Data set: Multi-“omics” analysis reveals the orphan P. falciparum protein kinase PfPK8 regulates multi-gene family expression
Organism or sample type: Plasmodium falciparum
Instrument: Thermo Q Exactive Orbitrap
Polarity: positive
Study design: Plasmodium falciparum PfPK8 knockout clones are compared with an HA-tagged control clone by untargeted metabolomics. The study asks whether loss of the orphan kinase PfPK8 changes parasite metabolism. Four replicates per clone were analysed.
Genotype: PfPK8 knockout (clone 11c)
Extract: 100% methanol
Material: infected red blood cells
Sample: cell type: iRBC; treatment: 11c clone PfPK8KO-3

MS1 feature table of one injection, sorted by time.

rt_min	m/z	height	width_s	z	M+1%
13.54	274.187	1.8e5	14	-	-
13.54	308.062	1.6e5	9	-	-
13.54	1002.213	1.2e5	12	-	-
13.54	340.328	1.2e5	10	-	-
13.54	97.025	1.2e5	14	-	-
13.54	763.605	1.1e5	5	-	-
13.54	98.984	1.1e5	7	-	-
13.54	332.258	1.1e5	6	-	-
13.56	559.158	9.9e5	14	1	24
13.56	571.309	1.7e5	12	-	-
13.56	481.245	1.5e5	12	-	-
13.56	820.181	1.4e5	13	-	-
13.56	408.009	1.1e5	13	-	-
13.58	356.755	1.4e5	8	-	-
13.59	348.025	6.6e5	6	-	-
13.59	717.115	5.4e5	14	-	-
13.59	340.216	4.3e5	7	-	-
13.59	386.026	4.1e5	17	1	11
13.59	348.128	3.9e5	4	-	-
13.59	134.027	2.6e5	11	-	-
13.59	1064.176	1.8e5	9	1	27
13.59	453.276	1.7e5	4	-	-
13.61	732.192	3.3e5	11	1	26
13.61	193.068	2.6e5	10	-	-
13.61	212.074	2.4e5	6	-	-
13.61	392.033	2.3e5	20	-	-
13.61	90.055	1.5e5	22	-	-
13.62	259.093	2.0e5	10	-	-
13.62	260.169	1.1e5	14	-	-
13.66	299.085	5.4e5	12	-	-
13.66	596.216	4.2e5	15	1	32
13.66	593.244	1.9e5	10	-	-
13.66	424.156	1.6e5	13	-	-
13.66	247.104	1.5e5	19	-	-
13.66	222.097	1.3e5	7	-	-
13.66	304.174	1.1e5	15	-	-
13.67	384.150	6.1e5	13	-	-
13.67	303.166	4.5e5	12	-	-
13.67	230.113	3.2e5	13	-	-
13.67	315.059	3.2e5	12	-	-
13.67	407.110	2.7e5	16	-	-
13.67	413.177	1.4e5	11	-	-
13.67	522.277	1.4e5	9	-	-
13.67	205.082	1.2e5	18	-	-
13.67	380.166	1.1e5	9	-	-
13.67	162.076	1.0e5	11	-	-
13.69	479.199	1.5e5	12	-	-
13.69	462.349	1.4e5	14	2	78
13.69	195.065	1.4e5	9	-	-
13.69	401.176	1.1e5	10	-	-
13.69	97.065	1.1e5	11	-	-
13.70	219.047	7.9e5	13	-	-
13.70	179.055	4.3e5	12	-	-
13.70	406.131	3.7e5	13	-	-
13.70	422.106	1.6e5	13	-	-
13.70	217.068	1.5e5	13	-	-
13.72	235.021	2.2e5	14	-	-
13.74	300.085	1.8e5	17	-	-
13.74	133.049	1.2e5	11	-	-
13.75	166.050	4.6e5	71	-	-
13.75	230.066	3.1e5	14	-	-
13.75	248.076	2.1e5	11	-	-
13.75	268.164	1.6e5	11	-	-
13.75	197.066	1.5e5	11	-	-
13.75	186.016	1.3e5	11	-	-
13.75	155.043	1.3e5	10	-	-
13.75	335.064	1.2e5	13	-	-
13.75	544.236	1.1e5	15	-	-
13.77	290.172	3.1e5	15	-	-
13.77	130.086	1.6e5	17	-	-
13.77	566.218	1.3e5	13	-	-
13.79	133.061	5.4e5	13	-	-
13.79	148.072	3.5e5	13	-	-
13.79	246.208	1.1e5	10	-	-
13.80	170.042	4.9e5	13	-	-
13.80	309.129	3.1e5	19	-	-
13.80	221.042	2.2e5	9	-	-
13.80	340.805	1.9e5	19	-	-
13.80	255.059	1.8e5	11	-	-
13.80	547.211	1.1e5	10	-	-
13.82	205.068	8.9e5	10	1	5
13.82	302.135	2.3e5	39	-	-
13.82	273.052	2.1e5	5	-	-
13.82	553.264	1.7e5	14	-	-
13.82	342.165	1.6e5	18	-	-
13.82	146.165	1.4e5	22	-	-
13.82	271.033	1.2e5	7	-	-
13.82	150.027	1.1e5	12	-	-
13.82	318.191	1.1e5	10	-	-
13.84	233.077	1.1e6	12	-	-
13.84	212.112	8.7e5	27	-	-
13.84	200.113	6.0e5	12	-	-
13.84	285.069	5.5e5	9	1	18
13.84	190.071	5.1e5	12	-	-
13.84	147.065	4.1e5	15	-	-
13.84	156.077	3.8e5	64	-	-
13.84	130.966	2.9e5	5	-	-
13.84	129.055	2.7e5	8	-	-
13.84	167.034	2.5e5	23	-	-
13.84	302.565	1.9e5	11	-	-
13.84	150.065	1.8e5	10	-	-
13.84	164.092	1.4e5	4	-	-
13.84	295.114	1.4e5	6	-	-
13.84	132.965	1.3e5	7	-	-
13.84	196.133	1.3e5	9	-	-
13.84	419.315	1.1e5	10	-	-
13.84	400.138	1.1e5	8	-	-
13.85	165.076	3.4e5	11	-	-
13.85	102.055	3.4e5	14	-	-
13.85	508.261	2.0e5	7	-	-
13.85	148.040	1.4e5	13	-	-
13.85	168.077	1.2e5	9	-	-
13.87	134.045	7.9e5	12	-	-
13.87	304.114	4.7e5	11	-	-
13.87	301.043	3.9e5	8	-	-
13.87	245.077	3.6e5	11	-	-
13.87	253.085	2.7e5	10	-	-
13.87	993.179	2.3e5	16	-	-
13.87	702.070	2.1e5	8	-	-
13.87	131.053	1.8e5	11	-	-
13.87	204.098	1.7e5	9	-	-
13.87	141.091	1.5e5	5	-	-
13.87	364.135	1.4e5	10	-	-
13.87	289.164	1.3e5	9	-	-
13.87	177.623	1.2e5	13	-	-
13.87	114.091	1.1e5	17	-	-
13.87	226.180	1.1e5	11	-	-
13.87	787.667	1.1e5	4	-	-
13.88	410.140	1.0e6	9	1	21
13.88	686.098	9.3e5	9	1	22
13.88	361.208	2.3e5	10	-	-
13.88	380.130	1.8e5	9	-	-
13.88	245.205	1.6e5	67	-	-
13.88	358.233	1.5e5	16	-	-
13.88	526.874	1.5e5	11	-	-
13.88	269.194	1.1e5	7	-	-
13.88	354.238	1.1e5	8	-	-
13.90	675.105	5.6e5	8	2	65
13.90	1006.660	5.0e5	9	2	77
13.90	828.647	3.4e5	9	1	52
13.90	441.343	2.4e5	29	-	-
13.90	332.257	1.5e5	8	-	-
13.90	683.089	1.4e5	6	-	-
13.90	320.094	1.2e5	13	-	-
13.90	470.261	1.0e5	8	-	-
13.91	966.175	2.6e5	11	1	46
13.91	339.754	1.3e5	21	-	-
13.93	570.171	5.1e5	10	1	27
13.93	250.188	2.9e5	205	-	-
13.93	393.290	1.1e5	9	-	-
13.95	267.098	6.9e5	10	-	-
13.95	172.170	2.7e5	197	-	-
13.95	664.619	2.4e5	6	-	-
13.95	829.147	2.3e5	10	2	78
13.95	163.075	1.8e5	9	-	-
13.95	1160.199	1.8e5	7	2	88
13.95	257.150	1.7e5	6	-	-
13.95	123.080	1.4e5	18	-	-
13.95	485.199	1.4e5	17	-	-
13.95	333.021	1.2e5	10	-	-
13.96	995.670	8.1e5	8	2	76
13.96	664.232	7.5e5	6	-	-
13.96	332.603	7.4e5	6	-	-
13.96	342.141	3.6e5	11	-	-
13.96	761.586	1.8e5	20	-	-
13.98	148.075	1.6e5	10	-	-
13.99	1149.213	7.4e5	8	2	84
13.99	97.029	3.2e5	12	-	-
13.99	711.312	2.3e5	12	-	-
14.01	412.797	3.7e5	8	-	-
14.01	355.658	2.3e5	12	-	-
14.01	166.027	2.1e5	14	-	-
14.01	97.025	1.3e5	13	-	-
14.03	308.032	8.0e5	14	-	-
14.03	971.700	5.2e5	10	-	-
14.03	332.529	4.6e5	13	-	-
14.03	982.689	2.6e5	9	-	-
14.03	525.061	2.5e5	11	-	-
14.03	1150.711	2.4e5	11	-	-
14.03	265.180	1.9e5	10	-	-
14.04	332.519	7.6e5	12	-	-
14.04	663.997	6.6e5	12	-	-
14.04	100.112	2.4e5	11	-	-
14.06	233.059	1.0e6	13	-	-
14.06	136.062	7.7e5	12	-	-
14.06	497.199	5.7e5	14	-	-
14.06	200.201	3.4e5	5	-	-
14.06	544.073	2.8e5	8	-	-
14.06	816.701	2.7e5	7	-	-
14.06	142.032	2.3e5	8	-	-
14.06	107.911	2.2e5	9	-	-
14.06	946.729	1.9e5	5	-	-
14.06	136.057	1.8e5	14	-	-
14.06	610.151	1.3e5	19	-	-
14.06	373.254	1.2e5	62	-	-
14.07	291.064	8.5e5	11	-	-
14.07	519.179	5.5e5	17	-	-
14.07	710.309	5.5e5	12	-	-
14.07	1124.741	5.1e5	10	2	108
14.07	290.081	4.6e5	9	-	-
14.07	162.022	3.4e5	13	-	-
14.07	245.059	3.3e5	12	-	-
14.07	456.209	3.3e5	32	-	-
14.07	242.629	2.8e5	4	-	-
14.07	247.140	2.2e5	8	-	-
14.07	188.128	1.3e5	11	-	-
14.09	214.119	3.0e5	8	-	-
14.09	245.205	2.1e5	17	-	-
14.10	430.723	1.7e5	7	-	-
14.10	200.068	1.2e5	12	-	-
14.10	230.078	1.1e5	8	-	-
14.12	345.079	9.4e5	12	-	-
14.12	425.166	2.3e5	6	-	-
14.12	521.177	1.8e5	6	-	-
14.12	1100.270	1.8e5	10	2	114
14.12	615.227	1.1e5	9	-	-
14.14	338.182	7.1e5	13	1	22
14.14	231.140	5.7e5	9	-	-
14.15	922.257	3.5e5	12	1	62
14.15	177.091	2.2e5	15	-	-
14.15	439.193	2.2e5	12	-	-
14.15	722.158	2.1e5	7	-	-
14.15	364.720	1.6e5	5	-	-
14.15	123.080	1.1e5	7	-	-
14.17	520.176	3.5e5	12	-	-
14.17	505.262	3.2e5	12	-	-
14.17	213.090	2.8e5	10	-	-
14.17	114.091	1.5e5	11	-	-
14.17	340.717	1.3e5	13	-	-
14.18	266.142	2.1e5	3	-	-
14.18	174.087	1.9e5	12	-	-
14.18	1029.240	1.8e5	7	2	74
14.18	886.689	1.7e5	7	-	-
14.20	637.156	7.6e5	12	-	-
14.20	491.157	6.6e5	15	-	-
14.20	146.980	3.7e5	116	-	-
14.20	331.076	3.2e5	16	-	-
14.20	875.700	2.5e5	7	2	83
14.20	722.658	1.9e5	8	-	-
14.20	473.048	1.9e5	10	-	-
14.20	300.084	1.8e5	8	-	-
14.20	347.050	1.6e5	11	-	-
14.20	958.215	1.4e5	6	-	-
14.20	653.127	1.4e5	10	-	-
14.22	184.095	3.7e5	6	-	-
14.22	276.119	3.4e5	9	-	-
14.22	210.089	1.8e5	10	-	-
14.22	346.069	1.6e5	7	-	-
14.23	180.087	1.1e6	12	-	-
14.23	780.203	1.0e6	10	1	45
14.23	430.193	3.1e5	11	-	-
14.23	145.049	2.3e5	9	-	-
14.23	219.026	2.2e5	6	-	-
14.25	346.047	8.3e5	22	-	-
14.25	239.139	6.1e5	15	1	12
14.25	470.144	3.5e5	13	-	-
14.25	802.182	3.3e5	12	-	-
14.25	626.661	2.2e5	10	-	-
14.25	167.034	2.0e5	5	-	-
14.25	264.099	1.8e5	10	-	-
14.25	791.193	1.8e5	9	-	-
14.25	733.148	1.6e5	6	-	-
14.25	216.179	1.3e5	16	-	-
14.25	115.075	1.3e5	36	-	-
14.25	862.717	1.3e5	6	-	-
14.27	184.051	2.8e5	14	-	-
14.27	804.672	1.8e5	4	2	88
14.27	788.614	1.7e5	22	-	-
14.27	196.105	1.7e5	5	-	-
14.27	709.175	1.5e5	8	-	-
14.27	492.159	1.4e5	13	-	-
14.27	347.249	1.3e5	8	-	-
14.28	148.072	9.9e5	5	-	-
14.28	132.075	6.9e5	4	-	-
14.28	203.053	5.9e5	10	-	-
14.28	252.108	5.1e5	14	-	-
14.28	372.269	1.4e5	23	-	-
14.30	637.652	2.8e5	7	2	87
14.30	518.293	2.5e5	12	-	-
14.30	86.060	2.1e5	11	-	-
14.30	803.184	1.9e5	5	-	-
14.30	307.213	1.5e5	6	-	-
14.30	260.169	1.5e5	20	-	-
14.30	761.588	1.3e5	13	-	-
14.30	150.027	1.2e5	8	-	-
14.30	162.076	1.2e5	15	-	-
14.30	251.124	1.2e5	10	-	-
14.30	627.162	1.2e5	9	-	-
14.30	184.046	1.1e5	6	-	-
14.31	100.112	2.2e5	13	-	-
14.31	484.107	2.0e5	9	-	-
14.31	343.154	1.7e5	8	-	-
14.33	511.075	2.7e5	9	-	-
14.33	187.126	1.5e5	28	-	-
14.35	120.056	2.5e5	9	-	-
14.35	192.024	1.6e5	19	-	-
14.35	513.138	1.5e5	4	-	-
14.35	375.200	1.1e5	8	-	-
14.36	349.265	3.2e5	33	2	41
14.36	120.074	2.9e5	11	-	-
14.36	148.034	2.3e5	12	-	-
14.36	412.304	2.1e5	21	-	-
14.36	192.138	1.8e5	13	-	-
14.36	682.519	1.5e5	22	-	-
14.36	219.134	1.4e5	12	-	-
14.36	133.063	1.2e5	11	-	-
14.38	279.119	3.3e5	11	-	-
14.38	125.000	2.9e5	11	-	-
14.38	114.055	2.7e5	9	-	-
14.38	284.222	2.7e5	11	-	-
14.38	152.032	2.7e5	5	-	-
14.38	277.731	2.6e5	8	-	-
14.38	230.139	2.3e5	8	-	-
14.38	206.055	2.2e5	13	-	-
14.38	339.078	1.9e5	7	-	-
14.38	86.096	1.8e5	13	-	-
14.38	232.154	1.8e5	5	-	-
14.38	133.085	1.7e5	18	-	-
14.39	280.092	5.6e5	11	-	-
14.39	132.054	4.2e5	14	-	-
14.39	235.688	3.4e5	8	-	-
14.39	317.097	3.1e5	11	-	-
14.39	352.135	3.0e5	8	-	-
14.39	130.038	2.2e5	15	-	-
14.39	190.107	1.7e5	22	-	-
14.39	480.113	1.7e5	9	-	-
14.39	149.049	1.1e5	13	-	-
14.41	148.080	9.3e5	13	-	-
14.41	198.089	4.9e5	17	-	-
14.41	356.255	3.8e5	17	-	-
14.41	227.064	2.8e5	10	-	-
14.41	353.108	2.8e5	4	-	-
14.41	130.061	2.5e5	13	-	-
14.41	359.192	1.8e5	5	-	-
14.41	290.116	1.7e5	8	-	-
14.41	195.122	1.6e5	18	-	-
14.41	229.155	1.6e5	31	-	-
14.43	573.251	1.9e5	10	-	-
14.43	313.248	1.8e5	9	-	-
14.44	413.790	3.2e5	20	-	-
14.44	131.034	2.8e5	8	-	-
14.44	343.306	2.7e5	11	-	-
14.44	296.117	2.2e5	10	-	-
14.44	359.148	2.1e5	8	-	-
14.44	103.058	2.0e5	8	-	-
14.44	761.585	1.7e5	5	-	-
14.44	358.234	1.6e5	20	-	-
14.46	149.058	7.4e5	14	-	-
14.46	340.216	5.3e5	36	2	44
14.46	432.220	4.1e5	11	1	21
14.46	403.193	2.6e5	12	-	-
14.46	347.249	2.5e5	7	-	-
14.46	556.191	1.6e5	9	-	-
14.47	317.081	3.6e5	7	-	-
14.47	526.373	3.1e5	4	2	56
14.47	763.228	2.5e5	12	1	39
14.47	302.565	2.0e5	8	-	-
14.47	447.026	1.7e5	6	-	-
14.49	328.111	4.1e5	11	-	-
14.49	762.597	1.7e5	17	-	-
14.49	201.087	1.6e5	8	-	-
14.49	344.085	1.6e5	14	-	-
14.51	219.098	3.8e5	10	-	-
14.51	148.104	3.4e5	7	-	-
14.51	228.099	2.0e5	7	-	-
14.51	213.026	1.3e5	9	-	-
14.52	186.016	5.1e5	16	-	-
14.52	340.303	4.9e5	49	2	39
14.52	171.046	2.1e5	16	-	-
14.52	497.208	2.1e5	6	-	-
14.54	339.251	3.1e5	19	-	-
14.54	686.346	2.1e5	7	-	-
14.54	337.135	1.7e5	5	-	-
14.54	212.064	1.7e5	6	-	-
14.54	355.222	1.6e5	6	-	-
14.54	464.136	1.6e5	8	-	-
14.54	158.154	1.5e5	11	-	-
14.55	287.064	3.7e5	12	-	-
14.55	190.082	3.5e5	10	-	-
14.55	133.074	2.9e5	12	-	-
14.55	307.213	1.4e5	8	-	-
14.55	245.061	1.2e5	6	-	-
14.55	119.090	1.2e5	21	-	-
14.57	179.106	4.3e5	10	-	-
14.57	251.164	2.4e5	9	-	-
14.57	422.106	1.8e5	7	-	-
14.57	451.328	1.3e5	6	-	-
14.57	226.144	1.2e5	10	-	-
14.57	163.075	1.2e5	8	-	-
14.57	136.022	1.1e5	18	-	-
14.58	132.086	4.5e5	8	-	-
14.58	156.089	3.8e5	8	-	-
14.58	455.117	2.0e5	5	-	-
14.58	132.092	1.9e5	10	-	-
14.58	146.165	1.6e5	25	-	-
14.58	310.114	1.5e5	8	-	-
14.58	454.156	1.3e5	8	-	-
14.58	746.568	1.3e5	14	-	-
14.58	123.080	1.3e5	7	-	-
14.58	248.149	1.2e5	17	-	-
